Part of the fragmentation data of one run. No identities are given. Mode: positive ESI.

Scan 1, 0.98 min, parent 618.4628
Product m/z = 603.404, 601.398, 573.374, 277.215, 177.121, 133.087, 89.061
Abundance = 100, 58, 19, 20, 14, 12, 10

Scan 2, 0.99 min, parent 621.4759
Product m/z = 604.411, 560.385, 492.288, 491.284, 322.245, 321.242, 278.219, 277.216, 234.193, 233.189, 221.137, 178.115, 177.111, 165.090, 134.089, 133.086, 121.064, 89.061
Abundance = 100, 5, 21, 6, 9, 5, 25, 21, 12, 12, 4, 4, 12, 6, 5, 20, 5, 9

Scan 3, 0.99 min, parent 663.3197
Product m/z = 647.432, 303.230, 277.208, 233.190, 133.088
Abundance = 100, 7, 14, 5, 9

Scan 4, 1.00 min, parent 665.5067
Product m/z = 663.346, 648.436, 647.432, 604.408, 536.313, 535.308, 322.244, 321.241, 278.218, 277.215, 234.193, 233.189, 221.137, 177.111, 165.091, 134.089, 133.086, 89.061
Abundance = 5, 100, 5, 6, 15, 6, 8, 6, 24, 23, 11, 13, 5, 13, 6, 5, 21, 9

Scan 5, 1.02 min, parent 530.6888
Product m/z = 515.358, 513.342, 457.280, 403.243, 403.217, 275.202, 177.104, 133.087
Abundance = 49, 100, 7, 6, 46, 43, 4, 14

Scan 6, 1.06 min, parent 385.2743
Product m/z = 385.273, 377.259, 376.782, 376.761, 321.239, 320.699, 277.215, 233.185, 221.142, 209.117, 177.112, 175.099, 165.094, 147.080, 133.086, 121.065, 89.061, 57.073
Abundance = 100, 7, 4, 54, 10, 19, 30, 20, 8, 9, 9, 9, 7, 10, 21, 23, 17, 30

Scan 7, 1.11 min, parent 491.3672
Product m/z = 491.367, 474.341, 473.336, 362.213, 361.210, 360.210, 280.229, 279.221, 278.221, 234.191, 233.187, 166.092, 165.089, 135.088, 122.070, 121.066, 89.061
Abundance = 100, 70, 5, 15, 11, 5, 2, 3, 4, 3, 4, 2, 2, 3, 3, 2, 4

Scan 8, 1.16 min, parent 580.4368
Product m/z = 563.390, 562.403, 537.340, 451.263, 450.268, 324.246, 279.220, 278.216, 267.166, 236.208, 235.195, 233.190, 165.083, 149.094, 135.091, 134.087, 133.085, 89.058
Abundance = 100, 9, 7, 17, 7, 4, 14, 9, 7, 6, 5, 5, 4, 4, 9, 7, 7, 4

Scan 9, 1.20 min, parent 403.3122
Product m/z = 403.312, 386.287, 274.163, 273.160, 272.158, 211.122, 178.126, 167.095, 166.093, 165.092, 135.094, 124.076, 123.071, 122.068, 121.064, 94.072, 91.060, 90.062
Abundance = 76, 100, 62, 54, 35, 5, 5, 4, 7, 4, 4, 4, 6, 12, 14, 5, 5, 4

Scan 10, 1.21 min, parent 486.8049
Product m/z = 471.322, 359.204, 277.225, 277.201, 265.162, 149.096
Abundance = 100, 20, 14, 4, 10, 10

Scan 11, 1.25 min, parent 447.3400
Product m/z = 447.340, 430.314, 429.320, 318.189, 317.186, 316.182, 279.222, 278.222, 273.159, 211.124, 167.096, 166.094, 165.091, 135.088, 134.089, 133.085, 121.065, 89.059
Abundance = 100, 95, 5, 31, 28, 12, 3, 5, 3, 3, 4, 4, 3, 4, 3, 3, 3, 3

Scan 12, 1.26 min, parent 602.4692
Product m/z = 585.399, 529.343, 473.275, 473.255, 447.240, 417.247, 417.229, 417.209, 416.261, 333.286, 221.136, 209.108, 147.074, 135.079, 133.082, 131.073, 103.040, 89.057
Abundance = 55, 67, 78, 29, 38, 18, 36, 100, 18, 16, 13, 46, 41, 16, 52, 21, 46, 28

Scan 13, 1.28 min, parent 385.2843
Product m/z = 385.288, 273.158, 272.156, 271.159, 256.122, 234.192, 231.176, 210.119, 167.114, 167.087, 166.095, 165.089, 133.083, 122.067, 121.062, 94.073, 89.061, 57.073
Abundance = 100, 48, 33, 10, 10, 5, 5, 10, 5, 9, 7, 18, 12, 12, 13, 4, 6, 9

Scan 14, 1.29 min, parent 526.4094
Product m/z = 526.408, 508.307, 508.283, 466.262, 385.271, 315.173, 100.113, 91.056, 83.088
Abundance = 100, 1, 3, 3, 23, 1, 17, 1, 4

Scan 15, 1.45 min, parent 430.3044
Product m/z = 430.308, 413.283, 385.285, 365.222, 315.178, 301.150, 300.146, 299.143, 279.218, 278.224, 273.159, 272.158, 271.156, 165.090, 122.067, 121.064, 73.030, 57.072
Abundance = 100, 7, 4, 4, 2, 7, 3, 5, 2, 2, 20, 14, 8, 5, 2, 4, 3, 2

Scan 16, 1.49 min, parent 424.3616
Product m/z = 424.357, 407.351, 407.330, 364.149, 239.149, 177.110, 133.087, 89.062
Abundance = 100, 17, 14, 8, 95, 4, 13, 17

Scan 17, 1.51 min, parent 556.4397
Product m/z = 556.439, 539.410, 415.282, 371.226, 356.298, 327.198, 265.165, 221.139, 177.111, 133.085, 89.060
Abundance = 100, 7, 20, 30, 1, 3, 1, 2, 3, 7, 3

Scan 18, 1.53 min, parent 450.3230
Product m/z = 441.815, 433.153, 433.130, 385.745, 377.084, 364.720, 319.263, 165.089, 135.078, 99.116, 93.068, 89.059, 57.076
Abundance = 53, 100, 16, 10, 39, 10, 22, 10, 9, 10, 7, 7, 11

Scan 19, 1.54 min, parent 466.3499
Product m/z = 466.356, 457.310, 100.112, 83.086
Abundance = 100, 2, 29, 7

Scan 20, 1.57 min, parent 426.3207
Product m/z = 426.318, 409.292, 367.195, 326.708, 318.194, 271.148, 133.084, 121.065, 100.117, 89.063, 88.111, 80.054
Abundance = 100, 91, 13, 25, 46, 17, 20, 8, 5, 6, 19, 6

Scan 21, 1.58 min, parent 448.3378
Product m/z = 431.207, 348.736, 348.720, 340.206, 177.116, 146.094, 133.091, 133.081, 89.062
Abundance = 42, 25, 70, 100, 18, 8, 23, 31, 51

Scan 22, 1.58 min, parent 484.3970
Product m/z = 484.397, 467.357, 467.333, 355.215, 317.252, 133.083, 102.129, 100.110, 89.061, 88.112
Abundance = 100, 4, 70, 8, 16, 5, 11, 3, 4, 51

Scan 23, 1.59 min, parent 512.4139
Product m/z = 512.412, 495.386, 327.200, 221.140, 177.110, 133.085, 89.060
Abundance = 100, 13, 45, 2, 5, 12, 6

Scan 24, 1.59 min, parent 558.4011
Product m/z = 549.884, 541.366, 458.787, 450.293, 450.270, 373.233, 372.228, 371.238, 371.221, 347.268, 259.202, 233.185, 221.142, 177.112, 133.087, 101.060, 89.061, 88.114
Abundance = 16, 35, 100, 20, 25, 42, 26, 22, 20, 19, 18, 15, 19, 27, 53, 16, 15, 27

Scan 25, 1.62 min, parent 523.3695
Product m/z = 523.367, 514.856, 486.832, 458.811, 458.790, 430.757, 333.282, 297.176, 221.133, 184.071, 177.106, 165.089, 147.073, 133.084, 121.061, 113.130, 89.063, 57.073
Abundance = 100, 17, 3, 3, 11, 14, 5, 1, 2, 3, 3, 2, 2, 5, 2, 2, 4, 2

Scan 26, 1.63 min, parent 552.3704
Product m/z = 552.365, 543.871, 535.304, 515.839, 487.796, 459.778, 57.070
Abundance = 100, 16, 16, 5, 5, 5, 2

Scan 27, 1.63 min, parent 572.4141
Product m/z = 572.415, 555.390, 555.367, 499.323, 465.772, 443.265, 403.235, 361.276, 293.180, 273.225, 205.123, 189.164, 187.112, 161.096, 133.085, 88.113
Abundance = 100, 14, 3, 5, 1, 9, 1, 2, 3, 4, 1, 2, 2, 1, 5, 1

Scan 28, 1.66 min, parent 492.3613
Product m/z = 492.360, 475.285, 459.280, 392.747, 384.234, 363.180, 229.010, 221.144, 199.124, 195.125, 177.111, 133.085, 89.059
Abundance = 100, 17, 7, 40, 49, 16, 2, 2, 2, 9, 13, 8, 9

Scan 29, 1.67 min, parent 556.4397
Product m/z = 556.438, 539.411, 415.303, 371.227, 327.195, 309.188, 283.186, 239.147, 221.132, 177.112, 133.085, 89.060
Abundance = 100, 9, 3, 28, 2, 1, 1, 1, 3, 6, 6, 3

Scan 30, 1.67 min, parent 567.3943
Product m/z = 567.397, 558.883, 547.345, 530.851, 502.823, 474.797, 333.274, 289.255, 277.212, 191.106, 177.112, 165.088, 133.083, 131.072, 121.064, 119.082, 89.062, 57.073
Abundance = 100, 10, 2, 5, 8, 5, 3, 1, 3, 1, 2, 3, 3, 1, 4, 1, 3, 2

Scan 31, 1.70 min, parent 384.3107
Product m/z = 384.312, 367.288, 367.277, 319.227, 311.210, 289.215, 261.221, 255.122, 227.127, 177.092, 165.088, 149.095, 149.055, 133.068, 121.068, 89.058, 73.028, 57.073
Abundance = 49, 12, 11, 45, 10, 7, 8, 41, 100, 21, 21, 14, 7, 12, 20, 8, 7, 14

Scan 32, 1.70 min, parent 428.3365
Product m/z = 428.332, 411.309, 383.282, 355.253, 355.233, 327.220, 299.148, 271.153, 261.222, 221.139, 165.090, 133.085, 121.063, 89.062, 85.102
Abundance = 100, 89, 4, 7, 6, 4, 3, 71, 4, 3, 15, 3, 11, 3, 3

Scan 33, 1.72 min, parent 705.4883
Product m/z = 705.489, 697.008, 696.976, 689.496, 688.481, 688.428, 645.280, 608.410, 591.349, 506.317, 506.301, 505.311, 503.309, 265.160, 177.114, 177.107, 135.093, 133.085
Abundance = 100, 1, 8, 6, 1, 7, 2, 2, 1, 2, 2, 2, 2, 1, 2, 2, 1, 5

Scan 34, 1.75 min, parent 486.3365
Product m/z = 486.338, 477.812, 469.310, 449.785, 441.316, 421.763, 393.723, 385.251, 371.240, 315.176, 261.217, 221.142, 209.109, 165.091, 133.085, 121.065, 89.061, 57.073
Abundance = 100, 4, 10, 8, 8, 3, 5, 4, 3, 15, 4, 4, 5, 6, 5, 6, 3, 3

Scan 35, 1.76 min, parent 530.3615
Product m/z = 530.357, 521.841, 513.377, 493.811, 465.781, 437.756, 389.303, 363.285, 359.202, 319.262, 315.183, 221.141, 209.111, 165.089, 163.110, 147.077, 133.086, 121.066
Abundance = 55, 8, 100, 7, 7, 10, 7, 8, 49, 22, 9, 5, 7, 6, 6, 5, 11, 6

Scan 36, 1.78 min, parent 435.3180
Product m/z = 435.318, 426.809, 398.783, 379.131, 370.739, 342.709, 333.279, 265.165, 229.002, 177.131, 165.099, 165.025, 147.020, 133.085, 117.011, 99.116, 87.048, 57.073
Abundance = 100, 58, 21, 9, 12, 14, 6, 7, 54, 4, 15, 12, 4, 11, 4, 6, 6, 13

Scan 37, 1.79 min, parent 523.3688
Product m/z = 523.370, 514.856, 505.338, 486.824, 458.799, 430.777, 430.762, 333.274, 289.257, 265.173, 221.133, 184.072, 177.113, 165.092, 133.086, 121.066, 104.109, 89.060
Abundance = 100, 16, 5, 5, 11, 4, 8, 2, 2, 2, 3, 4, 2, 3, 4, 6, 3, 4

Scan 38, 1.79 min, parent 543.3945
Product m/z = 543.396, 436.773, 428.249, 221.135, 133.088, 89.067, 89.059
Abundance = 100, 15, 10, 1, 8, 3, 2

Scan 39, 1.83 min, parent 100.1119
Product m/z = 100.114, 83.087, 55.080, 55.057
Abundance = 73, 80, 3, 100

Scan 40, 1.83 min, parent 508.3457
Product m/z = 508.348, 499.831, 491.243, 491.203, 471.803, 436.766, 435.167, 415.753, 367.276, 191.093, 133.089, 89.058, 57.074
Abundance = 100, 28, 19, 19, 20, 12, 38, 33, 16, 6, 2, 7, 7

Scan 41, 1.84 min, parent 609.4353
Product m/z = 609.434, 549.301, 547.320, 510.354, 502.835, 502.811, 497.345, 494.295, 493.276, 445.188, 434.200, 309.198, 282.041, 221.139, 184.072, 155.098, 133.090, 89.058
Abundance = 100, 14, 5, 6, 3, 15, 9, 5, 4, 1, 4, 2, 4, 4, 9, 3, 9, 7

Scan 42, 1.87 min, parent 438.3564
Product m/z = 438.356, 420.293, 309.204, 266.282, 239.149, 197.077, 151.073, 121.069, 100.113, 57.071
Abundance = 100, 5, 31, 8, 17, 63, 17, 3, 11, 6

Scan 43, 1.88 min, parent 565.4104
Product m/z = 565.404, 556.888, 548.285, 458.784, 450.276, 450.266, 433.156, 332.144, 221.132, 177.114, 133.085, 133.067, 119.084, 100.110, 89.063
Abundance = 100, 8, 8, 21, 3, 12, 16, 4, 2, 5, 10, 1, 1, 5, 7

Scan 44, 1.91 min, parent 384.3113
Product m/z = 384.315, 367.283, 311.221, 283.193, 255.158, 255.118, 233.187, 227.126, 209.116, 183.105, 165.093, 149.097, 147.078, 133.081, 121.065, 117.094, 57.073
Abundance = 100, 24, 30, 9, 62, 16, 6, 89, 4, 4, 24, 3, 5, 6, 33, 6, 11

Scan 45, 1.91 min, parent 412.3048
Product m/z = 412.307, 283.152, 223.094, 121.065, 101.059, 85.103, 57.036
Abundance = 100, 37, 1, 2, 34, 2, 2

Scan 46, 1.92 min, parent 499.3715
Product m/z = 499.366, 490.856, 482.350, 392.749, 384.238, 373.959, 362.227, 265.170, 177.116, 133.088, 119.084, 89.062
Abundance = 100, 10, 17, 51, 32, 6, 4, 4, 13, 27, 2, 11

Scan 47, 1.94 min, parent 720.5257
Product m/z = 720.519, 718.224, 703.494, 647.431, 591.370, 535.308, 377.304, 333.278, 309.191, 289.252, 277.214, 265.169, 221.147, 177.112, 175.095, 165.091, 133.086, 89.061
Abundance = 100, 1, 37, 5, 13, 4, 2, 10, 2, 3, 1, 2, 4, 5, 1, 1, 6, 2

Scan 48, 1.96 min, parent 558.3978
Product m/z = 558.397, 541.372, 523.352, 485.319, 473.264, 459.272, 429.250, 429.228, 373.183, 355.176, 335.222, 333.273, 315.176, 279.150, 233.191, 207.124, 133.085, 121.070
Abundance = 100, 26, 5, 3, 4, 2, 15, 1, 11, 2, 3, 3, 1, 2, 1, 3, 3, 1

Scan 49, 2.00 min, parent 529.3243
Product m/z = 529.330, 513.371, 445.208, 330.212, 329.213, 328.209, 327.291, 163.018, 162.947, 133.090, 104.112
Abundance = 100, 3, 22, 11, 11, 3, 3, 7, 6, 3, 9

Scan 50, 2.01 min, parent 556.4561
Product m/z = 556.452, 177.128, 177.112, 89.071, 88.116, 88.110, 88.073
Abundance = 100, 1, 3, 5, 14, 2, 1

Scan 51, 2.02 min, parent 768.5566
Product m/z = 768.564, 751.529, 750.529, 750.497, 750.434, 706.307, 695.479, 695.453, 694.470, 639.426, 638.407, 491.384, 335.284, 334.275, 279.222, 277.214, 263.156, 133.087
Abundance = 100, 12, 3, 2, 1, 1, 2, 1, 4, 1, 2, 1, 1, 1, 1, 1, 1, 2

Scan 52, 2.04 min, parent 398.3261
Product m/z = 398.325, 381.309, 381.293, 363.152, 269.175, 245.191, 227.127, 209.112, 165.090, 149.093, 133.083, 121.065, 119.087, 57.073
Abundance = 100, 17, 12, 9, 39, 4, 92, 3, 43, 6, 11, 19, 8, 7

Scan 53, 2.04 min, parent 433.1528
Product m/z = 433.150, 377.107, 377.086, 335.183, 321.027, 279.116, 271.202, 223.046, 215.142, 205.047, 193.040, 177.109, 159.079, 147.113, 147.023, 132.094, 91.051, 57.073
Abundance = 100, 6, 25, 7, 13, 11, 10, 7, 5, 2, 1, 2, 1, 4, 2, 1, 1, 2

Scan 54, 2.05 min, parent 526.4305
Product m/z = 526.423, 509.403, 509.185, 453.125, 397.261, 397.059, 327.201, 285.134, 283.173, 279.115, 239.127, 223.050, 221.116, 177.113, 165.093, 153.093, 133.088, 89.060
Abundance = 100, 7, 28, 8, 2, 3, 28, 15, 2, 2, 3, 3, 3, 2, 1, 2, 8, 3

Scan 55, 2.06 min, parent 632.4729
Product m/z = 632.470, 615.445, 559.384, 503.321, 447.258, 377.305, 333.279, 289.253, 277.215, 265.175, 221.152, 209.117, 177.114, 165.091, 147.081, 133.086, 121.065, 89.061
Abundance = 100, 62, 15, 37, 13, 3, 15, 4, 3, 4, 9, 3, 10, 4, 2, 11, 3, 4

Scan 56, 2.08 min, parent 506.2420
Product m/z = 506.240, 489.214, 433.148, 377.091, 335.174, 321.028, 271.202, 241.056, 223.053, 147.022
Abundance = 21, 100, 71, 79, 7, 33, 5, 4, 4, 8

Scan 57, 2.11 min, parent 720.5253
Product m/z = 720.521, 718.223, 703.497, 647.435, 591.372, 535.309, 353.219, 333.278, 309.192, 289.251, 277.215, 265.169, 259.205, 221.148, 177.112, 165.090, 133.086, 89.061
Abundance = 100, 2, 40, 21, 21, 7, 2, 9, 2, 3, 4, 3, 2, 5, 7, 2, 7, 2

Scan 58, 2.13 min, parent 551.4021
Product m/z = 542.877, 534.385, 534.281, 491.221, 491.154, 476.305, 435.157, 415.265, 400.199, 327.202, 295.194, 264.137, 239.156, 177.107, 133.085, 133.059, 120.088, 119.084
Abundance = 17, 20, 100, 4, 4, 5, 6, 8, 5, 7, 19, 4, 6, 5, 15, 4, 11, 16

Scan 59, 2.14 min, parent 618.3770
Product m/z = 618.376, 609.430, 609.400, 601.428, 565.370, 564.368, 545.368, 531.281, 521.331, 415.260, 397.205, 371.223, 259.210, 133.087, 119.087, 89.060, 88.113, 88.077
Abundance = 100, 3, 2, 2, 2, 3, 2, 4, 1, 1, 3, 1, 2, 3, 3, 2, 21, 2

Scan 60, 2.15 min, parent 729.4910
Product m/z = 729.494, 720.972, 715.469, 708.493, 708.473, 653.421, 576.407, 559.390, 521.340, 502.310, 477.325, 371.228, 363.248, 319.232, 283.206, 277.217, 177.112, 89.062
Abundance = 100, 6, 2, 2, 2, 2, 3, 2, 5, 2, 2, 2, 2, 3, 2, 4, 4, 2

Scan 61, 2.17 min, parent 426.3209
Product m/z = 426.318, 391.284, 335.223, 297.186, 279.175, 279.158, 241.110, 223.095, 121.072, 100.114, 83.091
Abundance = 100, 24, 40, 24, 7, 23, 42, 72, 7, 8, 4

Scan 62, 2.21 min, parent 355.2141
Product m/z = 355.215, 295.195
Abundance = 15, 100

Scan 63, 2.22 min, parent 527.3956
Product m/z = 527.398, 510.188, 471.332, 457.133, 454.116, 415.291, 415.269, 359.208, 333.276, 265.179, 233.183, 177.110, 133.089, 121.066, 88.113
Abundance = 100, 20, 19, 4, 3, 7, 50, 32, 2, 2, 4, 2, 4, 10, 3

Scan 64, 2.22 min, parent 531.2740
Product m/z = 531.273, 411.201, 411.179, 397.194, 307.125, 263.118, 261.100, 243.106, 235.144, 199.113, 135.083, 133.065, 119.086, 115.056, 91.053
Abundance = 100, 2, 7, 12, 1, 4, 1, 2, 3, 1, 1, 8, 34, 2, 2

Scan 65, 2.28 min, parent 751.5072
Product m/z = 751.503, 742.984, 708.488, 708.464, 691.370, 664.459, 635.379, 576.402, 559.386, 471.324, 415.271, 347.253, 261.187, 247.205, 209.116, 177.112, 133.083, 89.060
Abundance = 100, 1, 1, 3, 1, 2, 3, 1, 1, 1, 1, 1, 1, 1, 1, 3, 2, 2

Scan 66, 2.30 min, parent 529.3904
Product m/z = 529.389, 520.871, 520.357, 512.371, 476.304, 464.813, 459.281, 432.282, 415.256, 372.249, 371.234, 283.176, 259.202, 221.136, 177.111, 133.083, 89.058, 57.072
Abundance = 100, 32, 4, 10, 7, 5, 9, 4, 15, 6, 8, 4, 6, 7, 10, 8, 9, 6

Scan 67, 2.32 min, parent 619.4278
Product m/z = 619.425, 610.919, 610.436, 603.405, 602.411, 602.393, 574.420, 559.266, 554.857, 554.837, 546.333, 490.271, 477.320, 433.301, 277.214, 213.094, 177.115, 133.084
Abundance = 100, 27, 3, 4, 3, 5, 3, 3, 8, 3, 3, 4, 3, 4, 4, 7, 6, 7

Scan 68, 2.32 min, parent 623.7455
Product m/z = 623.749, 606.416, 606.368, 374.748, 327.188, 280.232, 278.212, 277.219, 265.167, 184.076, 177.107, 165.092, 133.086, 89.058, 57.074
Abundance = 100, 32, 3, 3, 2, 4, 7, 11, 15, 4, 2, 7, 9, 12, 3

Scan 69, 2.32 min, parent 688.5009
Product m/z = 688.501, 671.487, 671.474, 653.456, 628.334, 559.383, 503.313, 483.366, 417.219, 397.227, 301.248, 233.193, 184.066, 177.109, 133.078, 124.997, 113.096, 89.059
Abundance = 100, 6, 2, 5, 1, 14, 6, 1, 1, 3, 2, 1, 1, 1, 3, 1, 9, 1

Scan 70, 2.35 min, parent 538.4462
Product m/z = 538.446, 536.723, 121.056, 100.113, 83.088, 55.058
Abundance = 100, 2, 1, 15, 1, 1

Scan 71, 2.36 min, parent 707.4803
Product m/z = 707.480, 690.485, 664.461, 647.333, 564.361, 521.330, 515.354, 476.308, 467.803, 459.282, 431.270, 319.225, 300.195, 277.211, 233.196, 177.112, 133.087, 131.060
Abundance = 100, 2, 3, 3, 3, 2, 2, 2, 2, 3, 2, 4, 2, 3, 3, 2, 3, 3

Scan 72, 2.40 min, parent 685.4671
Product m/z = 685.465, 683.301, 664.451, 647.421, 646.432, 620.438, 576.414, 564.352, 559.384, 477.308, 444.337, 400.311, 389.260, 371.253, 319.226, 277.216, 177.113, 133.085
Abundance = 100, 3, 3, 4, 3, 2, 6, 5, 3, 2, 3, 2, 3, 3, 4, 4, 3, 5

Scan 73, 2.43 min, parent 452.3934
Product m/z = 452.392, 435.366, 239.148, 177.114, 133.085, 89.059
Abundance = 100, 53, 81, 7, 14, 8

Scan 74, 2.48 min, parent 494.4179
Product m/z = 494.420, 434.249, 100.113, 83.085, 55.053
Abundance = 100, 1, 20, 3, 1

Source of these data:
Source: Rattus norvegicus
Study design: Rats selectively bred for low (LCR) or high (HCR) running capacity were sampled at rest or after 10 minutes of exercise. Mitochondria isolated from gastrocnemius muscle were profiled by lipidomics-style LC-MS. The design compares exercise versus rest and the two lines.
Method: positive mode
Strain: high capacity runner (HCR)
Material: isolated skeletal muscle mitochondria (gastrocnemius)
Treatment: rest (no exercise)
Dataset: Metabolomics Workbench ST000671 - GNPS - LCR/HCR rat mitochondrial study
MassIVE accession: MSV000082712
